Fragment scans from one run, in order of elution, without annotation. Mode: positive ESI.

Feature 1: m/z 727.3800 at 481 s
strong (>30%): 613.2685 669.3309
medium (5-30%): 369.1818 557.2090 614.2746 670.3360 727.3865
weak (<5%): 104.1072 184.0725 525.1727

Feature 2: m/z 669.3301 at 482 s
strong (>30%): 313.1202 369.1828 557.2073 613.2694 669.3319
medium (5-30%): 181.0263 245.0942 283.1097 370.1861 614.2733

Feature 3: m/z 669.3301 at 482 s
strong (>30%): 613.3530
medium (5-30%): 369.2512 557.2889

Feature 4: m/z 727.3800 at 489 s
strong (>30%): 613.2682 669.3309
medium (5-30%): 369.1830 557.2059 727.3859
weak (<5%): 124.8628 205.1430 334.1367 547.9284 614.2891

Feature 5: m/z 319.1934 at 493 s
strong (>30%): 151.0294 287.1743 301.1782 302.1710
medium (5-30%): 99.0614 221.1689 259.1338 261.1305 273.2477 283.1930

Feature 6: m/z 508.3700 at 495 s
strong (>30%): 104.0367 490.4264
medium (5-30%): 183.9680 431.3372 448.3752 449.3874
weak (<5%): 124.9869 198.9625 489.4599 491.4872

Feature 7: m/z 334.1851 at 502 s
strong (>30%): 97.1114 101.0513 171.0578 316.2114 317.1637
medium (5-30%): 109.0302 115.1138 149.0448 166.9857 169.0158

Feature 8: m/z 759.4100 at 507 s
strong (>30%): 283.2629 401.2083 701.3575
medium (5-30%): 184.0732 241.0629 245.0939 284.2664 371.1973
weak (<5%): 133.0863 759.4171

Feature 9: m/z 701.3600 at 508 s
strong (>30%): 401.2084
medium (5-30%): 189.0311 241.0625 245.0938 701.3568
weak (<5%): 184.0735 301.1560 315.1359 345.1459 371.1979

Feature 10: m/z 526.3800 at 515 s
strong (>30%): 184.0733 185.0767
medium (5-30%): 186.0776
weak (<5%): 104.1068 105.1101 124.9993 343.3147 470.1194 508.3659 526.3803

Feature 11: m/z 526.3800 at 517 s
strong (>30%): 183.9880 185.0051 508.3721
medium (5-30%): 186.0148 507.3827 509.3848
weak (<5%): 124.9769 327.2867 506.3520

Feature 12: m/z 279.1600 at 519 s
strong (>30%): 204.9657 243.1028 261.1461
medium (5-30%): 137.0939 148.9442 151.1028 165.1072 195.0750 219.1134 221.2159

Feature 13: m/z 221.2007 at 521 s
strong (>30%): 175.1152 203.2004
medium (5-30%): 109.1044 124.9850 161.1210 163.1505 178.0365 179.2224 193.1405 204.1711

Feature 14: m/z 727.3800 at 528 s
strong (>30%): 667.4637 669.3882 691.4316 709.5600
medium (5-30%): 597.3416 626.5576 651.4106 668.4129 689.1956 708.9244

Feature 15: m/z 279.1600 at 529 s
strong (>30%): 204.9696 261.1523
medium (5-30%): 123.0516 137.0246 148.9802 151.0352 209.1500 219.1536 223.1165 243.1412

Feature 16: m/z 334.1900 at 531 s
strong (>30%): 96.9975 100.9915 114.9320 149.0386 169.0800 171.0067 316.1594 317.1963
medium (5-30%): 113.0190 299.1664

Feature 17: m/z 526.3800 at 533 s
strong (>30%): 104.1069 184.0735 185.0770
medium (5-30%): 105.1102 186.0778 507.3641 508.3669 526.3771
weak (<5%): 124.9998 258.1104

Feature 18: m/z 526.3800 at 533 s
strong (>30%): 507.4910
medium (5-30%): 184.0809 185.0299 508.3564
weak (<5%): 186.0479

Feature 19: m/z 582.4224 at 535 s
strong (>30%): 104.1068 184.0731 283.2631 524.3704
medium (5-30%): 131.0684 207.9829 253.9763 342.7794 506.3573 526.1808

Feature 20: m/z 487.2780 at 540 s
strong (>30%): 146.8694 341.2753 443.2467
medium (5-30%): 363.2709 468.3773 469.3713
weak (<5%): 342.3532 346.1658 431.3112 451.2521

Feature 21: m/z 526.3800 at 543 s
strong (>30%): 104.1068 184.0733 185.0769
medium (5-30%): 105.1102 186.0776 508.3666 526.3765
weak (<5%): 124.9998 258.1092 343.3099

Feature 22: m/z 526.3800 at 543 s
strong (>30%): 507.3752 508.3485
medium (5-30%): 183.9894 184.9899 186.0007 506.5008
weak (<5%): 509.3220

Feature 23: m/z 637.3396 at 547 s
strong (>30%): 353.1876 581.2842 637.3414
medium (5-30%): 165.0311 241.0624 297.1250 525.1565 525.2231 581.2057
weak (<5%): 393.0860

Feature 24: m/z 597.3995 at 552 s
strong (>30%): 219.1743
medium (5-30%): 318.2170 565.3800 579.4384
weak (<5%): 104.1070 195.0993 247.1303 316.1989 319.2216 497.3607

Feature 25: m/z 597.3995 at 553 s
strong (>30%): 219.1355 579.4704
medium (5-30%): 537.2618 539.3636 565.4760 578.5123 580.4039
weak (<5%): 203.1683 524.3171 561.4641

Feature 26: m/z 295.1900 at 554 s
strong (>30%): 295.1942
weak (<5%): 149.1326 207.0998 277.2161

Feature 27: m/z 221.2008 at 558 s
strong (>30%): 163.1223 175.1730 203.2138
medium (5-30%): 121.1326 123.1073 133.0715 161.0756 165.1044 179.0949 204.2068

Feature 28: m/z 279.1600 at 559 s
strong (>30%): 204.9977 261.1543
medium (5-30%): 122.9955 148.9736 151.1390 195.0988 219.1218 221.1881 233.2250 243.1657

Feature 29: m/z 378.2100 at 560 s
strong (>30%): 97.0648 99.0436 113.0596 115.0764 123.0813 131.0712 141.0911 360.1709 360.2838 367.3244

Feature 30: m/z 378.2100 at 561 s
strong (>30%): 99.1065 360.2650 361.2697
medium (5-30%): 97.1279 111.0679 112.9734 115.1101 123.1367 248.1491 343.3193

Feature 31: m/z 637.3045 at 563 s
strong (>30%): 393.0739 581.2803
medium (5-30%): 337.0180 363.1684 413.1438 449.1671 469.1374 525.1699
weak (<5%): 307.1172 619.2549

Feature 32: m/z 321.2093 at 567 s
strong (>30%): 303.2277
medium (5-30%): 149.0807 151.0641 233.1678 261.1436 263.2808 275.2175 279.1748 285.1858 304.1393

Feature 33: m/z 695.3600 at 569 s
strong (>30%): 413.3414 621.4930 635.5342 637.5417 659.5422 677.4113
medium (5-30%): 457.3095 489.2631 678.5071 686.9203

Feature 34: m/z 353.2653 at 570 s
strong (>30%): 335.2564
medium (5-30%): 169.1467 209.1416 223.0884 265.2089 279.1995 293.1738 295.1837 307.3157 317.3505

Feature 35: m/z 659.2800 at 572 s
strong (>30%): 377.2573 599.4456 641.5118 642.6328 651.0025
medium (5-30%): 376.4280 379.2460 459.4447 585.4476 640.7025

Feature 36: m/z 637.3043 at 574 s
strong (>30%): 581.2365
medium (5-30%): 337.0072 393.0691 525.1953
weak (<5%): 355.1702 356.1761 449.2208 469.0984 581.8538 619.4131

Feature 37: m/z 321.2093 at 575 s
strong (>30%): 303.1952
medium (5-30%): 193.2005 195.1077 261.2251 263.1410 275.3182 277.2216 279.2704 293.3443 304.2656

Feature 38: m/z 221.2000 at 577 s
strong (>30%): 161.1310 175.1036 179.1814 203.1243
medium (5-30%): 113.0393 149.1047 163.1939 165.1637 178.1591 204.2069

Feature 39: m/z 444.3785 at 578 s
strong (>30%): 426.4296 427.2298
medium (5-30%): 325.3641 359.1864 367.2280 385.2458 386.3777 399.3690 409.1903 425.7376

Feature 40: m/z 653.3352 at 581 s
strong (>30%): 369.1822 447.1692
medium (5-30%): 181.0261 353.1873 373.1884 391.1066 541.1584 597.2169 621.3100 653.3387

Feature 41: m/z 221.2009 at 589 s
strong (>30%): 161.0813 203.1107
medium (5-30%): 111.0350 123.1240 163.1348 165.0699 175.1409 179.2047 193.1620 204.0730

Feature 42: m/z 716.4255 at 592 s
strong (>30%): 207.0938 410.1546
medium (5-30%): 191.0791 285.1360 508.3212 547.7128 548.3703 604.2727 660.2651 699.4891

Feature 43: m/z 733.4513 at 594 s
strong (>30%): 716.4954
medium (5-30%): 604.4078 635.4749 659.4965 660.3998 673.3892 675.4655 698.4312 714.7473 715.5961

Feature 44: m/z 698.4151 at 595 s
strong (>30%): 508.2482 642.3124
medium (5-30%): 191.0594 452.1559 586.2645
weak (<5%): 318.1211 506.2766 613.3123 680.2388 681.5618

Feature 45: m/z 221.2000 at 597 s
strong (>30%): 203.0860
medium (5-30%): 135.0527 149.0704 161.0911 163.0830 175.1002 177.0814 179.1144 193.0778 204.1216

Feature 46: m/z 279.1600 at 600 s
strong (>30%): 205.0466 261.2280
medium (5-30%): 123.1038 137.1043 148.9901 167.0669 191.1357 219.2050 243.2315
weak (<5%): 221.0247

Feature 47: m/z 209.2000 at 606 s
strong (>30%): 167.0684 191.0403
medium (5-30%): 148.9783 151.0398 152.9551 163.1665 165.1286 173.0858 181.1517 182.1986

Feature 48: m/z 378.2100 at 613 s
strong (>30%): 113.9900 360.2552 361.2840
medium (5-30%): 98.9925 115.0575 123.0186 141.1222 248.0843 318.1592 343.1176

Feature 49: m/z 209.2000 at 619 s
strong (>30%): 148.9789 167.1737 191.1230
medium (5-30%): 121.1409 123.1268 135.0804 151.1047 152.1319 153.1252 163.1036

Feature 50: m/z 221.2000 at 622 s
strong (>30%): 175.1185 203.1143
medium (5-30%): 123.1276 125.0367 147.0590 161.0810 163.0744 185.1297 193.2250 204.1120

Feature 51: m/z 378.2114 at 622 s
strong (>30%): 114.0661
weak (<5%): 99.0441 101.8520 113.0611 115.0750 123.8500 131.0704 206.8598 274.8897 360.2780

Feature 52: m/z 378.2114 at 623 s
strong (>30%): 113.9968 360.2941 361.2046
medium (5-30%): 98.9735 111.0866 112.9207 115.1095 248.2067 333.9697 336.2132

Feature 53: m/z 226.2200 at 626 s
strong (>30%): 166.1751 167.1032 208.1873
medium (5-30%): 122.0557 123.0588 141.1593 150.0571 168.0901 184.1438 209.2110

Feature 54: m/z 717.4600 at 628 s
strong (>30%): 644.4290 700.5095
medium (5-30%): 191.1055 410.2504 532.2172 588.2626 699.6252
weak (<5%): 325.3442 508.2933 643.5106

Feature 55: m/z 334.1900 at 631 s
strong (>30%): 317.3040
medium (5-30%): 101.0394 112.9792 115.1144 149.0817 169.0370 171.0989 224.1761 238.1812 299.2273

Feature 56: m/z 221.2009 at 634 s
strong (>30%): 203.1201
medium (5-30%): 113.0327 133.1444 136.9646 147.0429 163.0867 165.1691 175.2011 193.1511 203.9866

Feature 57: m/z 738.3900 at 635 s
strong (>30%): 548.3190 720.3181
medium (5-30%): 549.2410 621.1786 653.4111 678.1116 679.3195 680.5338 710.2759 721.5552

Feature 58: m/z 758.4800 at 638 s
strong (>30%): 505.2249
medium (5-30%): 184.0678 374.1354 429.2366 503.1710 673.3047 698.2961 699.3496 740.4279 741.5195

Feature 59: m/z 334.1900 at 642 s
strong (>30%): 317.3371
medium (5-30%): 97.1292 101.0370 109.1339 123.1043 149.1092 169.1501 171.1891 252.2971 299.3322

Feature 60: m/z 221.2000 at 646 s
strong (>30%): 203.1617
medium (5-30%): 161.1121 163.1580 165.1745 175.1299 179.1177 185.0792 189.0636 193.2363 204.0705

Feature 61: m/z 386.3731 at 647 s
strong (>30%): 368.3097 369.3042
medium (5-30%): 239.2566 254.2435 309.2073 326.2629 327.3181 328.2765 351.2853 377.6987

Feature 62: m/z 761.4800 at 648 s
strong (>30%): 219.1029
medium (5-30%): 203.0854 631.3826 632.4041 676.4943 688.3989 700.9222 703.3080 743.6103 744.4646

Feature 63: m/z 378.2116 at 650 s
strong (>30%): 98.9977 115.0697 123.0759 318.2302 360.2625 361.2027
medium (5-30%): 114.0379 141.1479 157.0599 315.1489

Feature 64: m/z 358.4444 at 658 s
strong (>30%): 340.2575 341.2021
medium (5-30%): 169.1698 266.1693 281.3008 295.1815 297.3148 298.1155 323.1825
weak (<5%): 300.1899

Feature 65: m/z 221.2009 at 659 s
strong (>30%): 203.1796
medium (5-30%): 123.1620 161.0439 163.0963 165.0668 175.1757 177.1866 179.1565 193.0370 204.2156

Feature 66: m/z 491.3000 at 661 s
strong (>30%): 172.9473 433.3936 473.3298
medium (5-30%): 155.8524 403.2444 431.3083 432.3936 472.4152 474.3315 483.1842

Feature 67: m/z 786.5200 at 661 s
strong (>30%): 184.0733
medium (5-30%): 107.9665 311.2948 700.9185 704.9266
weak (<5%): 146.9010 241.2432 339.0198 372.7900 747.5820

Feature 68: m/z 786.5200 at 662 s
strong (>30%): 350.2868 568.4465 701.1146 704.0608 704.9776 768.6072 769.7499
medium (5-30%): 726.4193 727.5366 728.4890

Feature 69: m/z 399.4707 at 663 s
strong (>30%): 199.0730 213.0548
medium (5-30%): 123.0415 143.0103 181.0839 183.0629 267.1203 296.2947 299.1622 353.3196

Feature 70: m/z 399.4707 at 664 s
strong (>30%): 299.1667
medium (5-30%): 199.0480 255.1398 267.2568 296.3409 311.2632 339.1897 353.3683 381.2539
weak (<5%): 269.2146

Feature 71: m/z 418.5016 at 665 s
strong (>30%): 358.4448 376.4555
medium (5-30%): 357.4390 377.4587
weak (<5%): 375.4492

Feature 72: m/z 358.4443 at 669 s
strong (>30%): 340.2557 341.2689
medium (5-30%): 92.0419 113.0779 281.3506 298.3133 323.3405
weak (<5%): 309.1585 313.2661 316.8804

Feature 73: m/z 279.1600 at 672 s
strong (>30%): 148.9620 166.9811 205.0206 261.1740
medium (5-30%): 123.0435 165.1534 219.1568 221.0759 223.1109 243.1384

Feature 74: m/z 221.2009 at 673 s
strong (>30%): 203.1293
medium (5-30%): 113.0424 123.0191 125.1151 161.1243 163.1647 175.0613 177.0997 179.1942 193.2305

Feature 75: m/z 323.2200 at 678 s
strong (>30%): 263.1028 305.1880
medium (5-30%): 123.0271 168.1454 179.1241 223.1400 235.2167 249.1584 265.1855 287.2185

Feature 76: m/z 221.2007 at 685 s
strong (>30%): 161.1107 175.1432 203.0981
medium (5-30%): 109.1111 123.0494 151.1736 163.0661 165.1622 178.9205 193.1651

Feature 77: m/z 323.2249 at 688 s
strong (>30%): 305.2408
medium (5-30%): 122.9964 168.1541 169.1772 223.1044 235.1359 263.1689 265.1765 277.2417 287.2704

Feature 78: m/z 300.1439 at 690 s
strong (>30%): 282.1912 283.2473
medium (5-30%): 237.2346 240.2735 242.2534 254.3195
weak (<5%): 178.0901 179.1154 241.1941 255.2527

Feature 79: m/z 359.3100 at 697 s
strong (>30%): 109.1001 121.1012 123.0415 123.1171 186.0385 197.0793 211.0939 255.1178 271.0950 308.1365

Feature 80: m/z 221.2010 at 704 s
strong (>30%): 203.1444
medium (5-30%): 146.9751 161.1192 163.1647 175.0388 177.1023 179.1276 185.1748 193.1192 204.0417

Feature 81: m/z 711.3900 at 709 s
strong (>30%): 653.3428
medium (5-30%): 341.3239 454.3450 457.1663 625.4570 626.4686 651.2161 693.2512 694.4091
weak (<5%): 667.4493

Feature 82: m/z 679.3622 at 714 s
strong (>30%): 621.2378 662.4574
medium (5-30%): 262.1690 500.5481 619.2661 643.3444 644.3294 660.8203 661.5088 663.5081

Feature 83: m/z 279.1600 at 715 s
strong (>30%): 149.0014 166.9939 205.0438 223.1780 261.3039
medium (5-30%): 123.0847 215.1629 219.2237 221.2182 243.2205

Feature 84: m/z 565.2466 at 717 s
strong (>30%): 509.2354
medium (5-30%): 271.2534 279.1601 335.2362 453.1808
weak (<5%): 159.0350 215.1559 241.2835 243.2690

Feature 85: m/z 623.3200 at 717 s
strong (>30%): 623.3162
medium (5-30%): 433.1538 434.1567 435.1594
weak (<5%): 147.1167 148.1204 244.9973 295.1085 377.0907 378.0941

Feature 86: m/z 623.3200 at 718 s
strong (>30%): 433.1474 434.1481 435.1351 567.2578
medium (5-30%): 377.0722 378.1596 454.1227 510.1758 511.1734 566.2814

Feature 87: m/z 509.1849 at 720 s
strong (>30%): 453.0918 460.1033
medium (5-30%): 222.9889 237.0262 238.0125 279.0164
weak (<5%): 241.0099 297.0565 397.0114 459.0829

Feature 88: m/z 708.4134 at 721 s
strong (>30%): 621.4278 690.5651
medium (5-30%): 623.2653 626.5609 645.3181 648.0911 650.5602 672.2616 673.6079 691.5077

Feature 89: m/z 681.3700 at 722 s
strong (>30%): 621.3418 622.3300
medium (5-30%): 262.2231 500.5973 518.6033 620.6259 623.4620 662.4573 663.4116 673.0847

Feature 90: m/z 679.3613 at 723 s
strong (>30%): 662.5939
medium (5-30%): 463.2382 489.3421 536.6000 549.4669 606.4603 615.6208 619.6564 621.1960 661.5493

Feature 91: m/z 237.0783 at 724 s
strong (>30%): 219.1278
medium (5-30%): 104.0874 109.0707 177.1433 179.0765 181.1334 191.1671 195.2027 209.0480
weak (<5%): 193.1983

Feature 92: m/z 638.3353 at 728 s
strong (>30%): 582.3217 621.4675 629.4501
medium (5-30%): 553.2271 554.2351 580.4883 581.3436 608.1337 620.4291 630.1021

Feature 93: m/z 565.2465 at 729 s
strong (>30%): 509.2106
medium (5-30%): 241.1435 271.2048 279.0843 335.1268 453.2352 505.4305 546.5544 547.4141 548.3952

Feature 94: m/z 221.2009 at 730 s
strong (>30%): 203.2262
medium (5-30%): 139.1071 151.1575 161.1088 163.1286 175.1300 179.1938 204.1848
weak (<5%): 127.0669 185.0680

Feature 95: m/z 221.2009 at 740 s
strong (>30%): 203.1687
medium (5-30%): 113.1085 135.0920 151.1455 161.1593 163.1178 165.0353 175.1752 179.1350 204.1515

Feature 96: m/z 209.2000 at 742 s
strong (>30%): 149.0505 167.0734 191.2000
medium (5-30%): 113.1154 121.0707 151.1278 153.1090 163.0619 181.2150 182.2012

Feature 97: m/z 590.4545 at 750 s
strong (>30%): 573.3491
medium (5-30%): 530.5002 555.3218 571.4101 572.4777
weak (<5%): 447.2922 505.2224 529.7188 532.5279 554.4976

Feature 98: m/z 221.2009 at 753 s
strong (>30%): 203.1026
medium (5-30%): 125.0491 147.1502 161.1730 163.2035 165.1420 175.1018 177.1022 179.1379 204.1608

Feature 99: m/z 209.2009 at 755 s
strong (>30%): 149.0122 167.0209 191.0485
medium (5-30%): 100.1361 151.1936 163.1217 165.1500 173.1560 177.1296 182.2336

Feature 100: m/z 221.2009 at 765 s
strong (>30%): 175.1299 203.0337
medium (5-30%): 123.0195 149.1860 159.0620 161.1476 165.0917 179.0755 193.1497 204.0575

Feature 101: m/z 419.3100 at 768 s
strong (>30%): 149.0235
weak (<5%): 109.1007 123.0415 123.1168 167.0338 197.0789 211.0945 345.1058 401.3034 401.4130

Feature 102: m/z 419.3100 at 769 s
strong (>30%): 127.0470 275.1346 293.1494 401.3412
medium (5-30%): 71.1027 85.0985 113.1506 141.0630 261.0664 289.2347

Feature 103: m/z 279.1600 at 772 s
strong (>30%): 205.0429 261.2068
medium (5-30%): 123.0873 149.0516 167.0854 219.1035 221.2827 243.2390
weak (<5%): 165.1754 191.1782

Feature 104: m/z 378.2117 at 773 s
strong (>30%): 97.0650 99.0437 113.0596 115.0756 141.0907 148.1028 270.2233 324.8076 360.1318 360.2630

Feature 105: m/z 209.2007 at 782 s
strong (>30%): 148.9674 167.0142 191.0468
medium (5-30%): 111.1123 135.0542 139.1319 151.0343 152.1795 153.0507
weak (<5%): 190.1753

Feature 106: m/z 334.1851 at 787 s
strong (>30%): 97.1209 101.0143 169.0077 171.0279 316.2396 317.2789
medium (5-30%): 109.0566 113.0752 148.9575 167.0218

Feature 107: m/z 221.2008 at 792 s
strong (>30%): 179.0740 203.1438
medium (5-30%): 110.9907 147.1181 161.0602 163.0744 165.0388 175.1285 177.1529 193.1844

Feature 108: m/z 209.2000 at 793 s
strong (>30%): 148.9733 167.0405 191.2181
medium (5-30%): 135.0953 139.1203 151.0564 152.1379 181.1212 182.2159 192.1313

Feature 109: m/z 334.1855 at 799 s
strong (>30%): 97.0233 101.0641 109.0857 112.9809 114.9933 148.9437 171.1072 316.2045 317.1706
medium (5-30%): 99.0996

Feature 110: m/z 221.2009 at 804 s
strong (>30%): 203.1655
medium (5-30%): 109.0560 147.0622 151.0590 161.0908 162.9600 165.1974 175.1261 177.2221 179.2215

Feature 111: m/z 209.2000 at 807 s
strong (>30%): 191.0992
medium (5-30%): 135.1248 139.1196 149.0607 163.1526 167.1151 181.0086 192.1530
weak (<5%): 152.1952 153.0990

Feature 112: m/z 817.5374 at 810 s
strong (>30%): 283.0638 535.5298
medium (5-30%): 557.5098
weak (<5%): 203.0004 265.1708 284.0291 547.3397 575.5250 799.9156 800.8126

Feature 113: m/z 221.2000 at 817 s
strong (>30%): 203.0337
medium (5-30%): 109.0891 123.0755 137.1239 161.0269 163.1929 175.0747 179.1295 193.1060 204.0338

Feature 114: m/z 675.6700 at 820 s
strong (>30%): 184.0734
medium (5-30%): 185.0769 186.0777 338.3421
weak (<5%): 125.0000 303.3037 321.3141

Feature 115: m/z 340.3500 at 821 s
strong (>30%): 304.2881 322.2999
medium (5-30%): 305.2653 323.2787
weak (<5%): 199.2018 213.1698 241.1935 255.2354 269.2533 283.2977

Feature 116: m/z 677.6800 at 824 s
strong (>30%): 183.9720 338.3136 339.3036 340.3200
medium (5-30%): 184.9725 659.4478
weak (<5%): 304.2997 322.2974 603.3665 661.4263

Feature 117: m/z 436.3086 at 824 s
strong (>30%): 376.2883 436.3094
medium (5-30%): 98.9751 394.2992

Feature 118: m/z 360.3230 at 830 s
strong (>30%): 343.2856
medium (5-30%): 325.1276
weak (<5%): 97.0846 99.0284 165.0922 268.1311 300.3155 301.3017 316.3731 323.9180

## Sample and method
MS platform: LTQ Velos ETD
Run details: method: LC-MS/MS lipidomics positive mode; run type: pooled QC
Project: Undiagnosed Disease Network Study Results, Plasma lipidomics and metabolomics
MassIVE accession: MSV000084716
